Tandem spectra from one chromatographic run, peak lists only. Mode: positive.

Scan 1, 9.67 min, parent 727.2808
mass/charge;I(rel)
659.2852;100
681.2659;28
660.2892;28
621.2465;21
661.2937;16
622.2432;11
682.2734;8
725.3983;8
599.2648;6
627.2745;6
652.2508;6
723.4614;5
683.2672;5
623.2465;5
651.2465;4
524.8431;4
681.3422;3
226.9511;3

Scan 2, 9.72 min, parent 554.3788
mass/charge;I(rel)
543.8820;100
551.3544;88
551.8913;81
552.3842;48
552.3727;41
551.6228;36
358.2660;31
166.0898;30
235.1277;30
216.9562;29
551.8348;28
417.2505;27
139.1489;27
214.0494;26
467.0932;25
380.2819;24
417.7569;24
210.1193;24

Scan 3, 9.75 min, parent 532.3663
mass/charge;I(rel)
532.3602;100
329.2350;19
530.4216;17
173.1320;13
453.7868;13
175.1280;13
188.1021;12
254.1441;12
529.3205;12
358.2704;12
470.3770;12
371.1586;11
109.1016;11
500.3959;11
521.8642;11
292.9177;11
268.3059;11
395.2800;11

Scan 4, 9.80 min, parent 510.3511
mass/charge;I(rel)
510.3494;100
508.5802;68
507.3352;17
508.3359;16
373.2253;13
389.1835;13
499.8548;12
241.1915;12
327.1932;12
508.4790;12
166.0905;11
491.3564;11
358.2828;10
256.3228;10
507.8078;10
336.2625;9
181.1904;9
325.0726;9

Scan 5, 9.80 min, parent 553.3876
mass/charge;I(rel)
553.3830;100
551.3585;25
505.4632;10
543.3721;9
352.9347;8
415.8772;8
507.8689;8
350.1695;8
216.9191;8
331.8102;7
533.2182;7
272.1968;7
288.9129;7
514.3165;7
549.7745;7
510.3657;6
551.2413;6
217.0335;6

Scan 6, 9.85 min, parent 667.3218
mass/charge;I(rel)
667.3152;100
566.2899;5
649.2947;5
549.2884;4
575.2700;4
650.3082;3
522.2993;3
503.2411;3
521.2873;2
550.2883;2
466.2346;2
226.9512;2
362.9235;2
594.2812;2
421.2428;2
504.2476;2
593.2726;2
422.2438;2

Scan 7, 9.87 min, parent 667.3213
mass/charge;I(rel)
667.3126;100
566.2856;8
649.3057;4
503.2371;3
576.2780;3
593.2712;3
549.2828;3
467.2362;3
226.9512;3
575.2515;3
551.2619;3
567.2944;2
650.3081;2
421.2364;2
430.9124;2
465.2274;2
450.2538;2
589.2784;2

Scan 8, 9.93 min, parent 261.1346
mass/charge;I(rel)
261.1313;100
259.0747;13
258.2701;9
231.1114;8
145.1046;8
198.0743;8
257.8545;8
259.1504;7
259.1248;7
247.1280;6

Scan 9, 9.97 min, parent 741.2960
mass/charge;I(rel)
673.3030;100
674.3057;43
621.2466;38
695.2894;27
675.3169;16
627.2891;11
599.2689;11
676.2985;10
226.9494;9
209.0372;8
655.2971;8
470.2198;8
651.2540;8
671.8650;8
351.0647;8
698.5269;8
282.8832;7
618.2108;7

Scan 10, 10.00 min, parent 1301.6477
mass/charge;I(rel)
651.3182;100
633.3101;31
652.3214;28
653.3218;24
673.2904;13
634.3109;12
675.3120;12
651.3998;9
578.2738;7
226.9512;7
422.2696;7
654.7307;7
317.9284;7
514.8898;7
649.6813;7
707.1804;7
726.2689;7
878.6692;7

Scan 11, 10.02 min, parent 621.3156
mass/charge;I(rel)
621.3099;100
561.2858;7
562.2925;4
460.2289;2
593.2764;2
461.2345;2
563.2885;2
533.2493;2
462.2385;2
619.2825;2
459.2226;1
619.4370;1
158.9642;1
473.2410;1
575.2566;1
504.2511;1
534.2697;1
520.2900;1

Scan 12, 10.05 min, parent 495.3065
mass/charge;I(rel)
495.3005;100
226.9532;12
453.8048;5
493.5483;5
270.3152;4
275.2787;4
362.9322;4
357.9360;4
493.7899;4
480.7471;4
288.9150;4
437.2332;4
205.1016;3
294.9417;3
454.7932;3
455.3239;3
471.7776;3
267.1505;3

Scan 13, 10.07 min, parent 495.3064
mass/charge;I(rel)
495.3012;100
226.9515;9
362.9283;3
493.3087;1
158.9662;1
268.9292;1
236.1639;1
463.2566;1
283.0294;1
476.3400;1
491.0070;1
184.8951;1
177.1117;1
395.2369;1
357.1491;1
367.3231;1
270.3148;1
288.9218;1

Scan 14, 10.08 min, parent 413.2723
mass/charge;I(rel)
410.4702;100
301.1362;97
411.4755;80
109.0997;76
217.1094;74
346.3397;66
359.3046;65
371.1663;60
134.9993;57
372.2179;57
267.1859;55
344.1357;52
372.1757;51
271.2060;47
243.2384;46
109.9119;45
223.2251;45
262.2704;45

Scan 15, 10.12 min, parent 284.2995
mass/charge;I(rel)
284.2968;100
243.8816;2
266.2822;1
111.1178;1
115.1366;1
224.1386;1
268.3011;1
241.0701;1
254.1915;1
247.8912;1
247.2399;1
207.1183;1
274.8060;1
56.9567;1

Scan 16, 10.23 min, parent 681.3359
mass/charge;I(rel)
681.3298;100
594.3175;30
678.4453;16
362.9253;15
226.9525;14
645.4634;12
158.9639;11
505.2483;10
605.9147;10
279.1292;9
594.3943;9
678.4897;9
547.2619;9
677.4199;9
521.3016;9
502.2198;9
521.4679;9
679.4946;9

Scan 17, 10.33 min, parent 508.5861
mass/charge;I(rel)
508.5830;100
181.1284;13
336.2545;12
505.3482;11
90.9777;10
306.9023;10
506.1651;10
243.1267;10
288.8448;10
226.9606;10
270.3110;10
322.9727;10
275.9392;10
506.3621;9
505.8920;9
445.7804;9
491.3996;9
493.4103;9

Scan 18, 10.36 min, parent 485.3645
mass/charge;I(rel)
485.3588;100
482.7908;9
482.5511;9
371.1493;9
483.5914;8
229.1186;8
351.1344;8
483.2457;7
160.9167;7
282.9861;7
216.9278;6
400.9992;6
482.2886;6
483.3733;6

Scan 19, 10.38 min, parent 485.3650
mass/charge;I(rel)
485.3630;100
395.2345;6
367.7138;5
483.3505;4
477.5416;4
217.0722;4
245.1023;4
352.8911;4
436.4275;4
482.2679;4
320.3077;4
365.8081;4
114.9942;3
441.2991;3
482.4557;3
483.2673;3

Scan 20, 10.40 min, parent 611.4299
mass/charge;I(rel)
611.4233;100
226.9508;16
609.4573;11
230.8635;11
509.3162;10
381.1414;10
362.9240;9
473.3876;9
115.1114;9
412.9036;9
255.2280;9
340.9025;9
200.9531;8
158.9613;8
252.8774;8
270.9798;8
473.8467;8
283.2611;8

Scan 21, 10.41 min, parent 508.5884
mass/charge;I(rel)
463.3844;100
492.5545;65
189.1304;56
226.9511;56
476.3194;49
447.7753;48
257.3117;45
464.3905;45
270.3105;44
465.2775;44
158.9638;42
139.0862;39
371.1713;39
220.9359;38
316.7976;38
419.2366;38
465.3398;38
505.3343;38

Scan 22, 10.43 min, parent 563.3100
mass/charge;I(rel)
461.2353;100
535.3040;82
561.3982;80
362.9270;62
447.2163;62
294.9324;55
561.2811;52
508.2881;48
226.9532;45
435.2534;41
215.0732;33
475.2289;33
221.9395;33
133.0892;32
430.9096;32
548.2629;30
437.2587;30
477.0486;28

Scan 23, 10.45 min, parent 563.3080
mass/charge;I(rel)
563.3026;100
226.9531;12
362.9270;9
430.9148;6
561.3962;6
294.9431;5
435.2493;4
535.2874;4
461.2349;4
534.2607;3
433.2002;3
447.2184;3
560.3885;2
158.9642;2
507.2714;2
448.2217;2
434.2044;2
330.8461;2

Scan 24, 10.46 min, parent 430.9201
mass/charge;I(rel)
226.9509;100
429.3720;43
158.9649;29
429.2883;17
184.8852;15
429.3109;15
362.9290;12
175.1098;10
429.2462;10
221.2374;10
415.2559;10
427.8989;10
366.0314;9
139.8145;9
429.1914;9
158.9936;8
254.2048;8
311.2917;8

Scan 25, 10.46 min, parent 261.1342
mass/charge;I(rel)
261.1305;100
259.0221;10
195.2412;7
184.0329;6
194.8827;6
202.1140;6
259.2822;6
215.1667;5
259.1245;5

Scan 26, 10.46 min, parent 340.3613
mass/charge;I(rel)
340.3577;100
184.8952;10
279.1822;8
304.3083;8
199.1792;7
270.3182;7
323.3235;7
319.0398;6
338.3472;6

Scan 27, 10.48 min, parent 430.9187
mass/charge;I(rel)
226.9516;100
294.9381;20
429.3718;17
158.9640;15
184.8863;15
182.9061;11
371.0825;10
134.0876;9
226.8827;9
133.1076;9
428.2860;9
265.9643;9
331.2988;9
428.7350;9
311.3407;8
391.1132;8
429.1568;8
228.9521;7

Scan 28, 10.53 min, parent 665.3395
mass/charge;I(rel)
665.3367;100
619.2931;20
559.2700;19
430.9128;16
560.2746;12
226.9538;12
362.9297;10
158.9643;10
473.2361;9
620.2984;7
431.9270;7
550.7534;6
503.2464;5
460.2520;5
498.9021;5
549.2982;5
588.2599;4
663.4505;4

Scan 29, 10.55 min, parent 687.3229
mass/charge;I(rel)
687.3149;100
642.2733;8
527.2029;6
643.2874;6
542.2334;5
641.2756;4
683.4299;4
644.2797;3
543.2346;3
528.2084;3
685.4431;2
509.1939;2
684.4326;2
510.1940;2
541.2178;2
609.2578;2
226.9514;2
685.3839;2

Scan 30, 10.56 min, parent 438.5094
mass/charge;I(rel)
371.1595;100
208.0391;35
403.2100;33
436.4716;33
249.1812;28
270.2756;28
246.1150;26
315.0883;26
221.1722;25
315.1587;25
370.2164;25
372.2334;25
373.1402;25
436.2928;24

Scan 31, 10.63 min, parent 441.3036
mass/charge;I(rel)
441.2986;100
439.5061;25
438.5041;23
439.3487;2
226.9521;2
438.2338;2
371.1593;2
399.2430;1
308.8813;1
262.9032;1
260.8892;1
438.2777;1
439.2654;1
278.8593;1
315.1595;1
434.9174;1
364.2511;1
438.7735;1

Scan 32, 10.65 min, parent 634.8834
mass/charge;I(rel)
362.9265;100
226.9510;88
430.9142;84
498.8985;35
158.9633;17
294.9383;16
431.9224;14
566.9008;13
213.0700;12
189.9111;12
632.4423;12
227.9562;10
441.2976;9
499.8229;9
356.3113;8
216.9250;8
626.9939;8
107.0884;8

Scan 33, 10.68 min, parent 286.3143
mass/charge;I(rel)
286.3121;100
284.2972;9
284.3305;8
220.0313;6
240.2741;6
245.1482;5
247.1716;5
164.1059;4
242.8787;4
187.1482;4
220.9327;4
243.8866;4
271.1632;4
133.0892;4
261.8889;4
268.3064;4
183.0892;4
253.0891;4

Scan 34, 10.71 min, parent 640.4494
mass/charge;I(rel)
640.4435;100
311.2958;24
226.9544;17
283.2639;14
506.3229;14
637.2849;12
469.9556;12
638.0060;12
596.2392;11
352.9161;11
209.0483;11
178.9897;10
469.9211;10
254.2782;10
637.9592;10
404.9190;9
611.4277;9
638.3138;9

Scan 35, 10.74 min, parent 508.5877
mass/charge;I(rel)
441.2961;100
306.8897;74
442.3040;66
256.3006;58
210.1461;54
506.3159;54
455.4984;50
506.5287;50
174.9574;49
382.1833;48
200.0991;47
174.0109;46
370.1596;44
371.1601;44
294.3202;42
305.0903;41
484.4765;41
414.7740;40

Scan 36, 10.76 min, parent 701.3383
mass/charge;I(rel)
701.3285;100
430.9149;55
226.9515;33
362.9261;18
498.9026;13
158.9633;10
566.8893;10
634.8787;8
294.9409;7
656.2952;7
431.9161;6
699.0000;5
567.8936;5
373.2668;5
509.2015;5
699.4271;5
697.3986;5
657.2960;4

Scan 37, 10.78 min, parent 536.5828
mass/charge;I(rel)
536.5765;100
265.9611;18
226.9536;14
284.2930;11
453.7971;9
534.5974;9
336.9295;9
469.9185;7
493.3122;7
371.2206;6
190.1277;6
451.7846;6
441.3062;6
185.8816;6
316.9778;6
166.0980;5
455.3202;5
266.9747;5

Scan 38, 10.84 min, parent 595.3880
mass/charge;I(rel)
595.3801;100
226.9570;16
388.8575;14
362.9236;12
525.2819;12
171.0672;12
461.2462;11
281.0778;11
510.8692;11
158.9679;10
186.8789;10
320.8621;10
488.9064;10
312.1070;9
455.3155;9
139.0391;9
317.1127;9
492.7424;9

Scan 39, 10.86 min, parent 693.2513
mass/charge;I(rel)
693.2455;100
216.9247;22
691.4529;18
599.2590;16
593.2650;13
550.3031;12
559.2661;12
158.9640;12
226.9525;11
634.2351;10
594.2720;10
282.0202;10
311.3136;10
484.2365;10
239.9294;10
456.8553;10
536.2200;10
214.2371;9

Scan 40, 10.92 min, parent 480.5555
mass/charge;I(rel)
480.5529;100
441.2954;50
442.3006;50
226.9815;32
343.1395;31
409.3072;26
478.2618;26
388.8530;25
221.1396;24
411.1175;24
477.7962;23
141.1637;23
357.1415;23
438.1403;23
158.9659;20
226.9515;20
414.2747;20
419.2845;20

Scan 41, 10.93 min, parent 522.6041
mass/charge;I(rel)
455.3102;100
252.8790;91
388.8536;75
320.8634;71
485.3026;60
519.8192;59
456.8349;55
226.9511;45
441.2993;43
456.3119;39
184.8872;36
520.5751;36
321.8676;35
519.6993;35
457.3246;32
318.8702;31
430.9122;29
260.1147;27

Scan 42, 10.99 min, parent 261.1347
mass/charge;I(rel)
261.1319;100
238.7377;8
219.1058;6
220.0968;6
169.8099;6
259.3207;6
259.1524;6
259.1124;6
216.1492;5

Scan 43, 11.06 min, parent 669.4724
mass/charge;I(rel)
669.4628;100
226.9528;43
667.4054;25
158.9651;22
667.5493;16
265.9622;15
362.9250;12
311.2946;11
666.4131;11
294.9383;10
352.8484;10
376.1684;10
404.2260;9
498.8932;9
144.1376;9
658.9769;9
241.1048;9
284.2714;9

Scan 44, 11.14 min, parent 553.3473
mass/charge;I(rel)
497.2792;100
498.2800;43
551.3548;26
550.6311;19
441.2148;8
551.8354;8
442.2238;6
255.2845;6
551.6284;6
499.2843;6
455.3078;5
472.8971;5
516.2940;5
550.7094;5
495.9496;4
498.4036;4
216.1022;4
232.1316;4

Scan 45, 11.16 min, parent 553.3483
mass/charge;I(rel)
497.2779;100
498.2811;36
551.3594;22
441.2179;10
282.3134;10
499.2861;8
551.6381;8
442.2212;7
550.6252;7
538.2892;6
228.1404;5
347.2070;5
482.2834;5
158.9737;5
200.0959;5
268.2997;5
551.8382;5
472.8888;4

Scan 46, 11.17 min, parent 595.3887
mass/charge;I(rel)
497.2796;100
595.3798;83
498.2792;25
441.2202;24
226.9547;19
456.8429;16
525.2934;13
553.3348;13
320.8611;12
158.9644;12
592.3779;11
184.8892;11
294.9373;11
391.2114;11
362.9333;11
171.0644;9
554.3468;8
312.3317;8

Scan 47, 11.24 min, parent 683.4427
mass/charge;I(rel)
226.9499;100
681.4191;86
667.2609;68
406.1207;63
593.2233;60
320.8839;58
178.9894;54
388.8454;52
222.0878;51
239.1986;49
348.1126;48
601.3030;48
681.8038;47
603.2714;46
620.9084;46
681.3051;46
680.7338;44
681.6700;44

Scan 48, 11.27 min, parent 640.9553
mass/charge;I(rel)
639.4091;100
226.9504;15
530.8566;10
507.1472;10
611.4019;10
209.0417;9
611.4363;9
158.9639;9
316.1978;9
639.0897;8
472.9094;8
561.8355;8
638.6656;8
294.9476;8
345.1880;8
625.3732;8
311.2931;7
574.9645;7

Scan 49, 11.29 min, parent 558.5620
mass/charge;I(rel)
558.5568;100
226.9531;14
158.9624;13
216.9234;12
420.7919;10
556.3224;9
396.2816;8
556.4990;8
493.1238;8
543.4214;7
554.4960;7
555.8466;7
155.0505;7
352.8994;7
419.2554;7
509.3124;7
218.9158;6
438.1814;6

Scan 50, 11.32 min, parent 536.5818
mass/charge;I(rel)
536.5764;100
265.9606;13
453.7834;12
226.9508;10
494.5422;7
469.3359;7
285.2954;6
534.5905;6
284.2961;6
534.5573;6
534.3337;6
266.9626;5
533.8245;5
533.3480;5
401.9341;5
301.2226;4
340.3875;4
242.9344;4

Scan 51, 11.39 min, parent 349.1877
mass/charge;I(rel)
349.1842;100
347.1776;7
46.9209;6
314.3224;6
294.1356;5
347.1458;5

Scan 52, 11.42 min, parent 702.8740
mass/charge;I(rel)
430.9138;100
226.9518;60
498.9034;45
699.4922;37
362.9260;37
698.9886;32
158.9649;25
566.8981;24
699.9918;15
431.9189;14
294.9418;13
698.4829;11
401.9368;9
699.4082;8
700.5004;8
432.9123;7
634.8766;7
567.8813;7

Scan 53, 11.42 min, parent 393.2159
mass/charge;I(rel)
393.2114;100
226.9546;26
149.0243;8
391.6651;7
159.9691;7
126.0893;6
158.9674;5
227.9533;5
390.2563;5
323.2632;5
391.2399;5
188.9827;5
265.9648;5
279.1561;5
354.9605;4
390.3704;4

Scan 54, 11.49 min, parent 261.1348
mass/charge;I(rel)
181.1787;100
202.0623;100
259.1138;94
259.2934;94
122.0914;87
150.0700;79
178.9834;77
219.1083;75
190.9869;73
259.0819;69
251.0531;67

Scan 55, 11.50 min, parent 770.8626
mass/charge;I(rel)
226.9521;100
498.8973;36
158.9629;26
566.8917;23
634.8728;19
362.9188;15
430.9146;15
499.9010;10
349.0476;9
767.5096;9
52.9342;8
466.2155;7
768.6663;7
493.1201;7
425.3568;7
282.0783;7
156.9867;7
189.0089;7

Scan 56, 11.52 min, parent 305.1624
mass/charge;I(rel)
305.1582;100
303.1129;14
144.9123;11
302.1587;11
193.0887;8
170.9703;7
266.1519;7
303.2425;7
130.8847;7
160.0943;6
238.9856;6
293.8889;6

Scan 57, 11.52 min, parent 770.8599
mass/charge;I(rel)
226.9531;100
362.9263;38
430.9155;37
634.8752;27
498.9070;22
294.9383;14
566.8904;11
702.8643;11
158.9656;10
703.8692;10
702.8527;10
191.1081;9
227.9608;9
499.8915;8
152.1301;8
228.9676;7
255.1538;7
431.9584;7

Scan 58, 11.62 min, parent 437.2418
mass/charge;I(rel)
437.2361;100
371.1651;16
287.1532;10
229.1490;10
301.1714;10
322.1584;9
333.2184;9
286.8835;9
396.4216;9
254.9228;8
371.0485;8
185.8900;8
301.0021;8
434.2880;8
435.2508;7
320.8665;7
435.3011;7
184.8887;6

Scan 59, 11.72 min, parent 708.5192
mass/charge;I(rel)
495.2657;100
663.4559;83
551.3281;48
664.4526;45
496.2650;27
552.3314;20
439.2033;20
607.3937;18
608.3990;13
226.9552;9
664.5732;7
242.9192;6
498.2802;6
640.9146;6
158.9671;6
383.1397;6
212.0139;5
705.4466;5

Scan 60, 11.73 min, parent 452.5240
mass/charge;I(rel)
452.5195;100
385.1803;12
384.9233;11
140.9796;10
204.8452;10
232.9819;10
366.1688;9
279.8443;9
226.9519;9
381.1489;9
450.3519;8
218.9317;8
215.7862;8
242.2900;8
243.9439;8
450.4046;7
183.0058;7
413.2691;6

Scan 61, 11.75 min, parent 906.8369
mass/charge;I(rel)
226.9514;100
702.8522;32
430.9200;26
362.9245;25
838.8378;24
634.8758;21
158.9644;18
770.8509;18
566.8914;16
294.9401;15
200.9520;15
903.5532;14
903.6868;13
904.5567;9
802.6782;9
843.9747;9
290.9731;9
635.8705;9

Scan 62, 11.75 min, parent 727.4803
mass/charge;I(rel)
685.4365;100
686.4391;44
687.4419;13
688.4437;3

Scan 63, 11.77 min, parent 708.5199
mass/charge;I(rel)
495.2682;100
708.5131;76
663.4550;71
551.3308;45
496.2719;37
664.4593;37
439.2059;29
552.3331;24
607.3900;18
497.2784;9
383.1475;9
608.3931;7
665.4651;6
553.3315;5
440.2073;4
498.2760;2
607.5237;2
437.1801;2

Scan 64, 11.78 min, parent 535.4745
mass/charge;I(rel)
535.4741;100
226.9512;19
265.9676;15
281.2966;11
261.1476;11
533.3845;10
262.3067;10
361.2013;10
283.2849;10
311.9283;9
465.1836;9
507.1299;9
149.0560;8
420.8116;8
362.9092;8
514.4979;8
451.1895;8
471.3336;8

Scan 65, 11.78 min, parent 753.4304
mass/charge;I(rel)
685.4384;100
686.4390;43
226.9532;19
687.4440;13
419.2493;13
430.9090;11
709.3757;11
702.8833;10
495.2718;10
648.5314;9
683.4370;9
359.0410;8
684.5889;8
685.3442;8
728.4923;8
751.4950;8
231.1754;8
400.9325;7

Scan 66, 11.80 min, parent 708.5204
mass/charge;I(rel)
495.2657;100
663.4543;71
708.5103;69
551.3287;53
496.2691;38
664.4582;35
552.3307;23
439.2016;23
607.3879;13
553.3339;10
497.2729;7
608.3928;6
665.4654;6
498.2704;6
383.1452;5
440.2096;4
609.3955;3
363.1644;3

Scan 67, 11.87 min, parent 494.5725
mass/charge;I(rel)
494.5680;100
226.9519;15
362.9312;4
158.9659;3
242.2873;2
294.9389;1
453.7910;1
455.3135;1
357.1403;1
491.2972;1
491.5368;1
425.1287;1
299.2812;1
493.0161;1
492.3040;1
492.6749;1
254.2842;1
427.3187;1

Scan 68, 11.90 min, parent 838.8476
mass/charge;I(rel)
226.9515;100
566.8897;29
634.8812;25
362.9275;21
158.9655;21
702.8615;20
498.9017;11
430.9139;11
294.9371;8
266.9678;7
269.9944;7
772.4926;7
466.5355;7
835.7613;7
770.8376;7
771.5039;6
227.9692;6
748.9424;6

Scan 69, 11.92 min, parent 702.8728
mass/charge;I(rel)
430.9157;100
362.9306;37
226.9517;32
566.8918;22
498.8996;19
158.9648;15
294.9400;11
431.9178;10
702.8652;7
634.8742;6
698.9862;6
699.4843;5
228.9574;5
401.9424;4
265.9583;3
467.5557;3
609.0007;3
699.4072;3

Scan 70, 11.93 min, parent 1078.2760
mass/charge;I(rel)
1078.2673;100
226.9501;68
362.9280;34
498.9012;15
430.9127;14
401.9376;13
673.8619;11
499.9037;11
355.0844;11
1014.7223;10
843.8663;10
129.9850;10
430.1134;10
960.3463;10
469.9429;10
770.8459;10
1044.2366;10
450.1539;9

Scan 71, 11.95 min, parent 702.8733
mass/charge;I(rel)
430.9154;100
226.9521;43
362.9296;35
498.9026;33
158.9660;23
566.8925;19
431.9218;14
294.9360;8
699.4896;7
227.9573;7
242.9304;6
702.8787;6
129.9895;6
634.8904;6
698.9809;5
401.9355;5
265.9598;5
700.5155;5

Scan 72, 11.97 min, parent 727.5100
mass/charge;I(rel)
685.6010;100
686.6090;40
687.6011;22
227.0061;15
455.2622;8
698.6540;8
420.9923;8
499.0208;7
363.0104;7
228.0025;7
250.9436;7
278.0127;7
561.2491;6
657.5452;6
407.3295;6
432.0087;6
299.2629;6
524.9526;6

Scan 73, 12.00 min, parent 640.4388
mass/charge;I(rel)
637.4630;100
227.0067;99
283.3374;93
405.0112;75
239.1912;72
637.0670;72
267.0255;71
371.2825;71
463.3421;71
601.8619;70
637.6147;70
305.0517;67
637.5312;67
638.4192;67
423.3894;65
499.0258;65
245.1632;64
205.0907;61

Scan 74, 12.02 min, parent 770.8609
mass/charge;I(rel)
226.9527;100
362.9232;64
430.9145;53
498.8994;47
634.8813;39
158.9627;38
566.8920;35
227.9561;18
431.9167;15
701.3845;15
330.2521;13
770.8605;13
363.9385;12
265.9565;10
354.3595;10
106.9503;9
569.0958;9
71.8767;9

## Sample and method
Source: Cyanobacteria
Mass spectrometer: maXis
Study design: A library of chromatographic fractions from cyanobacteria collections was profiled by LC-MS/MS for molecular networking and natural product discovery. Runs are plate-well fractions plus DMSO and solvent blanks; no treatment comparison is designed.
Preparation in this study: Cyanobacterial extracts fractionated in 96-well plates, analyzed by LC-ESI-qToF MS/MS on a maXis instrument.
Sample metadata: method: LC-ESI-qToF MS/MS, maXis
Title: Cyanobacteria
